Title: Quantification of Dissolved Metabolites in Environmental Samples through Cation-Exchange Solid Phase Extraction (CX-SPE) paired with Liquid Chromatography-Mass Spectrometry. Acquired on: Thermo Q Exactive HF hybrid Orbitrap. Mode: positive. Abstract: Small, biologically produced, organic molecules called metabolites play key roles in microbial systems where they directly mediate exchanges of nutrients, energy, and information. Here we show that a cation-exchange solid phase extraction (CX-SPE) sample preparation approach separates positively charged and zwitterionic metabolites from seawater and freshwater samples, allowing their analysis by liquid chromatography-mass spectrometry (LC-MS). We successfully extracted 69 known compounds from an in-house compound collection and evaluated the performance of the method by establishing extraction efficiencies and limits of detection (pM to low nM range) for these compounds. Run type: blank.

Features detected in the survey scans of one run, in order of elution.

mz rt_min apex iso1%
523.232 8.68 1.5e4 -
155.082 8.68 1.5e4 -
142.004 8.68 1.5e4 -
180.113 8.68 1.4e4 -
95.025 8.69 1.4e5 -
136.022 8.69 5.6e4 -
525.654 8.69 5.2e4 41
140.071 8.69 1.8e4 -
395.053 8.71 1.2e5 -
606.141 8.71 9.5e4 -
584.159 8.71 2.1e4 -
155.054 8.72 7.8e4 -
420.108 8.72 5.0e4 -
127.062 8.72 1.8e4 -
109.102 8.72 1.8e4 -
373.071 8.72 1.8e4 -
105.034 8.72 1.5e4 -
412.993 8.72 1.5e4 -
256.107 8.74 7.2e4 -
554.632 8.74 2.0e4 -
226.211 8.74 1.7e4 -
664.100 8.74 1.6e4 -
156.102 8.74 1.5e4 -
236.149 8.76 5.3e4 -
152.057 8.76 3.1e4 -
195.113 8.76 2.4e4 -
449.088 8.76 2.2e4 -
607.143 8.76 2.2e4 -
555.631 8.76 1.9e4 -
126.086 8.76 1.9e4 -
131.163 8.76 1.9e4 -
496.220 8.76 1.6e4 -
475.705 8.76 1.4e4 -
148.097 8.77 3.5e4 -
380.174 8.77 2.8e4 -
177.036 8.77 2.7e4 -
113.060 8.77 2.5e4 -
372.962 8.77 2.5e4 -
407.050 8.77 2.4e4 -
154.086 8.77 2.0e4 -
179.118 8.77 1.8e4 -
227.139 8.79 2.1e4 -
680.995 8.79 2.0e4 -
219.047 8.79 1.8e4 -
146.081 8.79 1.8e4 -
421.049 8.79 1.7e4 -
158.097 8.79 1.6e4 -
202.180 8.79 1.5e4 -
196.080 8.79 1.4e4 -
68.050 8.80 2.1e4 -
397.398 8.80 1.8e4 -
229.072 8.80 1.7e4 -
150.092 8.80 1.6e4 -
333.169 8.82 1.4e5 -
315.158 8.82 4.4e4 -
132.066 8.82 1.8e4 -
194.129 8.82 1.7e4 -
216.124 8.82 1.5e4 -
136.021 8.83 5.8e4 -
275.278 8.83 2.3e4 -
250.941 8.83 1.5e4 -
406.056 8.83 1.4e4 -
208.170 8.85 1.7e4 -
89.060 8.85 1.6e4 -
211.866 8.85 1.6e4 -
379.172 8.87 2.3e4 -
227.197 8.87 2.1e4 -
127.062 8.87 1.7e4 -
89.108 8.87 1.6e4 -
164.107 8.87 1.5e4 -
140.034 8.88 2.7e4 -
189.020 8.88 2.4e4 -
396.169 8.88 2.4e4 -
469.705 8.88 2.4e4 -
123.081 8.88 2.1e4 -
198.149 8.88 2.1e4 -
298.177 8.88 2.0e4 -
400.888 8.88 1.9e4 -
551.210 8.88 1.7e4 -
232.137 8.88 1.6e4 -
67.030 8.90 1.6e4 -
96.058 8.90 1.6e4 -
167.118 8.90 1.4e4 -
100.113 8.91 1.4e5 -
106.053 8.91 6.0e4 -
128.107 8.91 3.6e4 -
182.081 8.91 3.3e4 -
179.064 8.91 2.1e4 -
142.123 8.91 2.1e4 -
136.076 8.91 2.0e4 -
193.002 8.91 1.9e4 -
98.097 8.91 1.5e4 -
233.915 8.91 1.4e4 -
445.667 8.93 6.8e4 -
163.075 8.93 2.8e4 -
170.027 8.93 2.5e4 -
109.102 8.93 2.2e4 -
170.118 8.93 2.1e4 -
245.150 8.93 2.1e4 -
410.375 8.93 2.0e4 -
